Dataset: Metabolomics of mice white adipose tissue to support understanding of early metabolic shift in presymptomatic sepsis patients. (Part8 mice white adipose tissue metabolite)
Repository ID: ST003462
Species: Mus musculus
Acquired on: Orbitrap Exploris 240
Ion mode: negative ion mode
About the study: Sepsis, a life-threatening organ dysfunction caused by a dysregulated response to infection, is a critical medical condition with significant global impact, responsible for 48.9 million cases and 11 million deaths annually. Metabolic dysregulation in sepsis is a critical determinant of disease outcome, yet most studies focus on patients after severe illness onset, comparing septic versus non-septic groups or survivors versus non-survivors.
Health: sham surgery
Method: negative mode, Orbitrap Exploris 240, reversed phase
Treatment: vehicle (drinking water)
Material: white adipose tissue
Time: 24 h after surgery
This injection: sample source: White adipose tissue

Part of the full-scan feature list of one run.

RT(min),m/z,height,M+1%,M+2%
11.25,68.996,1.2e6,-,-
11.63,68.996,1.1e6,-,-
11.69,68.996,1.1e6,-,-
11.94,100.934,2.0e6,-,-
11.96,68.996,1.1e6,-,-
12.05,68.996,1.2e6,-,-
12.46,68.996,1.1e6,-,-
12.50,68.996,1.0e6,-,-
12.55,100.934,1.0e6,-,-
12.55,102.949,4.0e5,-,-
12.59,68.996,1.1e6,-,-
12.61,100.934,2.1e6,-,-
12.62,133.907,1.9e5,-,-
12.67,100.934,1.7e6,-,-
12.78,100.934,1.1e6,-,-
12.94,100.934,1.9e6,-,-
13.01,454.135,3.1e5,21,58
13.01,464.164,2.5e5,27,37
13.02,68.996,1.2e6,-,-
13.08,68.996,1.1e6,-,-
13.17,68.996,9.9e5,-,-
13.17,133.907,1.8e5,-,-
13.21,68.996,1.0e6,-,-
13.28,135.902,2.7e6,1,-
13.34,223.901,1.5e5,-,-
13.41,68.996,1.1e6,-,-
13.44,100.934,1.9e6,-,-
13.61,100.934,1.9e6,-,-
13.69,68.996,1.1e6,-,-
13.81,68.996,1.1e6,-,-
13.83,100.934,9.6e5,-,-
13.94,100.934,2.0e6,-,-
14.04,68.996,1.1e6,-,-
14.11,125.873,1.6e6,-,-
14.16,68.996,1.1e6,-,-
14.41,68.996,1.3e6,-,-
14.41,474.193,3.9e5,27,-
14.41,529.803,3.2e5,-,-
14.41,464.164,2.0e5,-,-
14.43,460.213,1.6e5,-,-
14.44,100.934,2.6e6,-,-
14.44,412.192,8.1e5,33,-
14.44,425.170,2.2e5,29,-
14.44,383.190,1.8e5,27,-
14.45,454.135,1.6e5,25,67
14.88,68.996,1.1e6,-,-
